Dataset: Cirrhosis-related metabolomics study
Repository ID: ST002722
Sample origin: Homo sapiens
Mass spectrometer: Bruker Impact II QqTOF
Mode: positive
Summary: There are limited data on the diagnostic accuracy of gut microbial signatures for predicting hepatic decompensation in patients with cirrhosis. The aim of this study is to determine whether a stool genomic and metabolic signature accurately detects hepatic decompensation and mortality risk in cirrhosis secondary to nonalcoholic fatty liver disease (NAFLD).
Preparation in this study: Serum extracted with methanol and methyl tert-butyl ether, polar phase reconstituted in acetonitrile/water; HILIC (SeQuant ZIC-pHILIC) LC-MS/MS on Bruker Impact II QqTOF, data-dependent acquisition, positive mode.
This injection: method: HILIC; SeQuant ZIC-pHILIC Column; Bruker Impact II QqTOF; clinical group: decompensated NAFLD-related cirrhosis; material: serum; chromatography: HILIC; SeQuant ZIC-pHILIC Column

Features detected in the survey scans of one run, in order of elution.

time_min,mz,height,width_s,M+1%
1.37,314.181,5.5e2,10,-
1.42,558.389,1.6e3,18,-
1.42,325.223,1.4e3,15,-
1.42,756.389,6.3e2,8,-
1.42,473.269,5.5e2,15,-
1.43,271.211,1.9e3,14,-
1.46,288.238,1.3e3,12,-
1.46,394.140,5.2e2,10,-
1.46,405.287,4.2e2,7,-
1.46,455.238,1.3e3,11,-
1.46,388.259,1.1e3,26,-
1.46,390.273,9.3e2,14,-
1.46,518.361,7.6e2,6,-
1.46,476.418,7.2e2,9,-
1.46,542.359,7.1e2,19,-
1.50,574.386,2.3e3,13,38
1.50,516.344,8.3e2,18,-
1.50,602.412,8.3e2,13,-
1.50,514.326,6.8e2,17,-
1.50,628.431,6.6e2,12,-
1.50,544.338,6.0e2,9,-
1.50,396.247,1.5e3,10,39
1.50,495.286,9.0e2,26,-
1.50,441.381,6.9e2,14,-
1.50,283.247,5.3e2,7,-
1.52,528.345,8.4e2,28,-
1.52,526.326,6.8e2,10,-
1.52,681.489,6.7e2,7,-
1.52,436.288,5.5e2,7,-
1.54,556.373,1.6e3,11,44
1.54,572.372,1.1e3,11,-
1.54,590.380,7.9e2,15,-
1.54,555.360,6.5e2,12,-
1.54,530.360,5.5e2,11,-
1.57,228.202,8.2e2,18,-
1.57,539.313,4.7e2,18,-
1.59,572.366,8.9e2,19,-
1.60,304.233,1.7e3,10,-
1.60,554.358,1.4e3,11,-
1.60,574.348,9.9e2,8,-
